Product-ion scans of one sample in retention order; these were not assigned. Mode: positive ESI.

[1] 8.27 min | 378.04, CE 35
# mz;Relative
310.00;100

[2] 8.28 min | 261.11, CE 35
# mz;Relative
243.09;3
229.06;1
215.17;2
199.03;1
171.10;1
163.09;100
146.05;2
145.17;2
116.06;1

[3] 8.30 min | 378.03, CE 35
# mz;Relative
309.98;100

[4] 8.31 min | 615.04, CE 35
# mz;Relative
422.94;100
405.07;17
360.94;1

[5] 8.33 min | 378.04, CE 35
# mz;Relative
309.96;100

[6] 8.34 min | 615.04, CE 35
# mz;Relative
422.98;100
404.97;17
316.96;1

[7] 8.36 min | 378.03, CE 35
# mz;Relative
309.99;100

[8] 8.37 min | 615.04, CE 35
# mz;Relative
422.96;100
405.00;16
361.07;1
317.04;1

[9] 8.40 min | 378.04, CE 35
# mz;Relative
309.97;100

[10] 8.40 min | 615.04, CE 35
# mz;Relative
422.98;100
405.00;16
361.07;1
316.99;1

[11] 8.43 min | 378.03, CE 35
# mz;Relative
309.97;100

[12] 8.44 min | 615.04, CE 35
# mz;Relative
422.96;100
404.99;16
361.07;1
316.90;1

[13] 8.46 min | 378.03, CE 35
# mz;Relative
309.97;100

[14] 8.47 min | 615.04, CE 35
# mz;Relative
422.99;100
404.99;17
361.03;1
317.03;1

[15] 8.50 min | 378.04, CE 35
# mz;Relative
309.97;100

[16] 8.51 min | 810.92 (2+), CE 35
# mz;Relative
1165.60;9
1164.55;18
1065.52;8
788.06;20
737.45;8
736.59;100
722.61;13
680.52;24
679.86;35
666.05;15

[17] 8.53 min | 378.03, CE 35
# mz;Relative
309.97;100

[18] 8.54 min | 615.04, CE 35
# mz;Relative
422.98;100
404.98;16
361.08;1
316.94;1

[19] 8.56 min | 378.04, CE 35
# mz;Relative
309.99;100

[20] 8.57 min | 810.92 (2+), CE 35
# mz;Relative
1221.55;7
1165.56;8
1164.53;17
1065.49;7
788.14;18
737.45;8
736.57;100
722.61;13
680.06;48
666.06;14

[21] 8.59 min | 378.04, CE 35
# mz;Relative
309.98;100

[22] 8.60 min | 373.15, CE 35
# mz;Relative
364.00;4
355.15;49
325.14;10
313.01;4
277.07;9
253.24;17
211.15;100
203.19;59
193.17;20
185.03;4

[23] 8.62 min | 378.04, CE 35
# mz;Relative
309.99;100

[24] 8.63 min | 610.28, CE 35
# mz;Relative
578.27;12
577.28;22
449.21;34
448.21;100
436.15;14
398.24;33
397.24;97
368.21;11
365.25;11
195.07;16

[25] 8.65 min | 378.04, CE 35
# mz;Relative
309.97;100

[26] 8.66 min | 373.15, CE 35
# mz;Relative
364.19;10
355.13;62
327.15;8
325.21;13
284.28;6
277.14;18
253.28;6
211.14;100
203.05;55
193.17;20

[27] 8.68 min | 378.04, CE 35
# mz;Relative
309.99;100

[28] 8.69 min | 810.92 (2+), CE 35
# mz;Relative
1165.56;10
1164.53;20
1065.48;8
793.18;9
788.12;18
737.45;9
736.60;100
722.70;14
680.12;55
666.15;16

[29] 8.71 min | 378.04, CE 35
# mz;Relative
309.97;100

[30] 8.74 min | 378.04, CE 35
# mz;Relative
309.99;100

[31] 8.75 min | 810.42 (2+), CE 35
# mz;Relative
1165.54;9
1164.47;16
788.65;9
787.89;10
737.47;9
736.56;100
722.65;14
680.45;25
679.81;30
665.87;10

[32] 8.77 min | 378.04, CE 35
# mz;Relative
309.98;100

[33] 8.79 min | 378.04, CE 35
# mz;Relative
309.95;100

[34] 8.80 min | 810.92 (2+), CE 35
# mz;Relative
1165.54;11
1164.51;17
1065.43;8
793.19;9
788.14;17
736.58;100
722.66;15
680.47;25
679.80;30
665.88;9

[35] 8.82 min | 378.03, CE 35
# mz;Relative
309.97;100

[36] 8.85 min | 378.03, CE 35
# mz;Relative
309.97;100

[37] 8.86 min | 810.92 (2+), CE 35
# mz;Relative
1165.59;16
1164.53;27
793.64;13
788.11;32
736.99;72
736.38;100
722.64;23
680.46;42
679.82;52
665.88;16

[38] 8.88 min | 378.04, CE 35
# mz;Relative
309.96;100

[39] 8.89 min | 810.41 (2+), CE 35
# mz;Relative
1221.59;8
1165.54;10
1164.55;17
1065.48;7
788.09;16
737.45;7
736.57;100
722.62;16
680.04;53
666.04;13

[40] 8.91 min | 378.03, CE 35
# mz;Relative
309.96;100

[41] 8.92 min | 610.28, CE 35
# mz;Relative
578.27;11
577.28;23
449.22;29
448.20;100
436.10;14
398.24;29
397.23;95
368.18;11
365.27;12
195.08;15

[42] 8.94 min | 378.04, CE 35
# mz;Relative
309.97;100

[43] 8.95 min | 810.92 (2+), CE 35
# mz;Relative
1165.52;9
1164.54;19
793.17;10
788.54;8
787.85;12
736.60;100
722.60;14
680.52;25
679.87;36
666.03;13

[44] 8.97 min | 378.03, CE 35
# mz;Relative
309.98;100

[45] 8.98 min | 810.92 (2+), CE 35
# mz;Relative
1165.56;10
1164.53;19
788.51;10
787.89;13
737.43;10
736.58;100
722.57;15
680.45;27
679.83;31
665.91;10

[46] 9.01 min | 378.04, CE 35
# mz;Relative
309.96;100

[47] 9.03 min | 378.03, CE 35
# mz;Relative
309.98;100

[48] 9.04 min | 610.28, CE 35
# mz;Relative
578.29;16
577.30;18
449.29;41
448.20;100
436.21;14
398.25;44
397.24;89
368.21;10
365.25;11
195.10;16

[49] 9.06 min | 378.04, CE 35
# mz;Relative
309.98;100

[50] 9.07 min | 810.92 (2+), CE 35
# mz;Relative
1221.50;8
1165.54;10
1164.50;18
1065.48;8
793.22;9
788.09;19
736.58;100
722.65;17
680.04;55
666.06;15

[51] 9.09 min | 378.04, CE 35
# mz;Relative
309.92;100

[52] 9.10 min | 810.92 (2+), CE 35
# mz;Relative
1221.53;7
1165.55;9
1164.51;17
1065.52;7
793.20;9
788.11;17
736.58;100
722.62;13
680.03;45
666.04;13

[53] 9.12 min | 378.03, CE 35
# mz;Relative
309.95;100

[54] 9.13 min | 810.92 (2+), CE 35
# mz;Relative
1221.57;8
1165.56;9
1164.52;16
1065.48;8
793.20;9
788.09;20
736.56;100
722.64;14
680.06;51
666.10;15

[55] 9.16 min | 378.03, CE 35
# mz;Relative
309.96;100

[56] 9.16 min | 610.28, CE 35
# mz;Relative
578.29;9
577.29;22
449.27;24
448.28;100
436.22;13
398.30;23
397.29;97
368.21;11
365.26;12
195.13;14

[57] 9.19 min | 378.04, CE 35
# mz;Relative
309.96;100

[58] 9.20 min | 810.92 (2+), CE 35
# mz;Relative
1165.56;14
1164.53;27
793.40;13
788.09;29
736.98;66
736.38;100
722.65;24
680.46;36
679.80;49
666.48;13

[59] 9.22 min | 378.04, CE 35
# mz;Relative
309.99;100

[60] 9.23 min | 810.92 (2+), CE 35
# mz;Relative
1221.54;8
1165.59;10
1164.54;18
1065.48;8
788.10;16
736.58;100
723.08;8
722.40;8
680.06;57
665.85;10

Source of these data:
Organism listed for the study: Eucommia ulmoides
MS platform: LTQ-FT (Thermo Fisher Scientific)
This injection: organism: Eucommia ulmoides; isolate: KDRI2022_SE33_EU0001; tissue: leaf
Study: Eucommia ulmoides leaf metabolite analysis
